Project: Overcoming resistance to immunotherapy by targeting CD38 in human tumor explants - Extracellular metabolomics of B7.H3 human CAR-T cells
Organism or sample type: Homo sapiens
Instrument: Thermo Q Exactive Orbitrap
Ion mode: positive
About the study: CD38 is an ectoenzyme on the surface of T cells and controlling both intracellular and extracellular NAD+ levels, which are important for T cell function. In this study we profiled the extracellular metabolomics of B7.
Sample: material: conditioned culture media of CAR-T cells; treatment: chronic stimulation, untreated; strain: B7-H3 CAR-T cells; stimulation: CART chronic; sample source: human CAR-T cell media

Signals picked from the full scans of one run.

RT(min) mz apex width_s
8.39 309.042 3.3e6 13
8.39 395.133 2.1e6 10
8.39 440.157 1.5e6 12
8.39 373.151 1.1e6 9
8.39 308.046 8.4e5 13
8.39 499.108 7.9e5 9
8.39 408.060 7.5e5 13
8.39 296.098 7.3e5 15
8.39 251.039 6.7e5 10
8.39 391.183 6.5e5 10
8.39 387.020 6.0e5 14
8.39 494.152 5.8e5 10
8.39 211.108 5.3e5 23
8.39 382.064 4.7e5 12
8.39 164.067 3.9e5 54
8.39 384.167 3.7e5 10
8.39 354.103 3.7e5 63
8.39 325.016 3.6e5 12
8.39 493.156 3.5e5 7
8.41 304.087 3.1e6 13
8.41 279.119 1.0e6 16
8.41 228.196 8.9e5 69
8.41 394.137 5.6e5 12
8.41 390.178 5.4e5 8
8.41 163.072 5.2e5 12
8.41 577.085 3.7e5 8
8.41 411.107 3.6e5 8
8.41 407.064 3.4e5 13
8.43 287.060 2.4e6 13
8.43 303.090 8.2e5 13
8.43 286.064 7.7e5 10
8.43 498.111 3.7e5 8
8.45 225.048 1.3e6 10
8.45 218.077 4.6e5 9
8.45 334.140 3.4e5 13
8.47 276.144 2.3e6 10
8.47 167.045 1.5e6 12
8.47 137.035 1.2e6 12
8.47 247.058 7.7e5 10
8.47 169.061 7.1e5 13
8.47 213.088 7.1e5 18
8.47 199.083 5.9e5 8
8.47 226.082 5.2e5 22
8.47 402.079 4.7e5 10
8.47 196.061 4.1e5 12
8.47 279.059 3.9e5 8
8.47 257.124 3.7e5 15
8.47 112.112 3.4e5 78
8.49 256.093 3.6e6 10
8.49 160.061 1.8e6 10
8.49 258.110 1.5e6 12
8.49 333.093 7.1e5 13
8.49 260.143 6.3e5 13
8.49 212.103 6.1e5 15
8.49 175.085 5.2e5 10
8.49 227.066 5.0e5 10
8.49 248.096 4.8e5 17
8.49 200.103 4.7e5 18
8.49 252.108 4.5e5 10
8.49 448.110 4.2e5 6
8.49 129.055 3.8e5 23
8.49 190.119 3.5e5 12
8.49 221.113 3.4e5 18
8.49 177.088 3.4e5 17
8.50 344.135 1.3e6 10
8.50 327.109 6.4e5 9
8.52 260.070 2.4e6 11
8.52 222.097 1.6e6 9
8.52 349.091 8.9e5 8
8.52 303.119 7.2e5 13
8.52 290.123 4.5e5 26
8.52 211.019 4.2e5 7
8.52 248.137 3.8e5 8
8.52 115.075 3.7e5 55
8.54 114.091 3.5e6 60
8.54 189.087 3.0e6 13
8.54 229.082 2.5e6 13
8.54 129.066 2.2e6 10
8.54 262.129 2.1e6 9
8.54 405.190 1.8e6 16
8.54 147.077 1.7e6 16
8.54 381.086 1.7e6 10
8.54 127.050 1.6e6 10
8.54 298.094 1.4e6 7
8.54 287.135 1.2e6 13
8.54 336.068 1.0e6 10
8.54 326.089 8.5e5 8
8.54 150.066 8.4e5 9
8.54 220.082 7.5e5 16
8.54 166.071 7.5e5 22
8.54 130.098 6.8e5 15
8.54 260.124 6.6e5 15
8.54 190.071 5.8e5 11
8.54 170.081 5.7e5 31
8.54 154.098 4.8e5 17
8.54 181.061 4.3e5 10
8.54 358.125 4.2e5 24
8.54 89.071 4.2e5 28
8.54 245.077 4.1e5 26
8.54 328.078 3.8e5 7
8.54 227.103 3.4e5 68
8.56 109.076 3.5e6 13
8.56 134.081 3.4e6 9
8.56 241.130 3.0e6 11
8.56 239.139 2.8e6 28
8.56 250.092 2.5e6 16
8.56 275.088 2.2e6 9
8.56 325.052 1.8e6 8
8.56 143.045 1.8e6 8
8.56 274.103 1.7e6 13
8.56 172.061 1.4e6 13
8.56 228.098 9.5e5 18
8.56 199.072 9.1e5 11
8.56 261.156 8.1e5 13
8.56 208.082 7.6e5 7
8.56 261.054 7.5e5 8
8.56 377.086 7.0e5 7
8.56 126.103 6.7e5 14
8.56 207.098 5.9e5 14
8.56 188.103 5.7e5 20
8.56 140.071 5.3e5 18
8.56 262.092 4.8e5 18
8.56 293.098 4.7e5 15
8.56 275.135 4.7e5 15
8.56 218.066 4.5e5 20
8.56 213.094 4.5e5 10
8.56 332.075 4.2e5 6
8.56 241.082 4.2e5 13
8.56 174.040 4.0e5 18
8.56 303.050 4.0e5 6
8.56 313.151 3.9e5 18
8.56 195.077 3.7e5 18
8.56 198.076 3.7e5 13
8.56 102.091 3.5e5 10
8.58 246.097 3.2e6 9
8.58 235.093 3.1e6 9
8.58 347.076 2.4e6 6
8.58 393.118 1.3e6 6
8.58 233.063 8.0e5 10
8.58 248.076 7.4e5 18
8.58 363.050 5.8e5 6
8.58 112.039 5.5e5 10
8.58 302.098 5.1e5 13
8.58 216.087 4.9e5 13
8.58 375.071 4.8e5 7
8.58 357.140 4.2e5 11
8.58 304.101 4.0e5 15
8.58 272.124 3.9e5 24
8.58 284.076 3.8e5 10
8.58 190.144 3.4e5 8
8.60 341.124 1.8e6 7
8.60 388.162 9.8e5 7
8.60 372.131 9.2e5 8
8.60 142.050 5.8e5 20
8.60 289.055 4.5e5 17
8.60 278.087 3.6e5 20
8.60 275.124 3.6e5 10
8.62 307.026 3.2e6 7
8.62 370.115 2.0e6 8
8.62 191.066 1.8e6 25
8.62 204.087 1.4e6 15
8.62 166.090 1.3e6 22
8.62 417.148 1.1e6 10
8.62 186.076 9.8e5 17
8.62 495.078 9.3e5 5
8.62 183.087 8.3e5 10
8.62 215.066 8.2e5 11
8.62 470.168 7.7e5 7
8.62 306.030 6.7e5 7
8.62 306.058 6.4e5 9
8.62 382.151 5.3e5 10
8.62 110.024 5.3e5 17
8.62 548.200 5.0e5 9
8.62 164.056 4.8e5 11
8.62 446.094 4.8e5 5
8.62 494.079 4.7e5 7
8.62 341.059 4.3e5 11
8.62 258.045 4.2e5 10
8.62 165.076 4.1e5 8
8.62 380.049 4.0e5 7
8.62 218.102 3.5e5 14
8.62 582.273 3.5e5 31
8.62 215.114 3.5e5 10
8.64 173.056 2.0e6 17
8.64 201.087 1.6e6 29
8.64 286.140 1.5e6 11
8.64 490.121 1.4e6 9
8.64 307.066 1.0e6 18
8.64 489.124 7.6e5 8
8.64 235.030 7.2e5 16
8.64 305.098 6.1e5 13
8.64 323.000 5.6e5 8
8.64 346.124 5.5e5 17
8.64 369.119 5.4e5 7
8.66 301.075 2.4e6 9
8.66 246.061 7.2e5 7
8.66 227.055 3.6e5 10
8.68 263.087 1.0e6 13
8.68 368.136 6.9e5 11
8.68 574.196 4.2e5 7
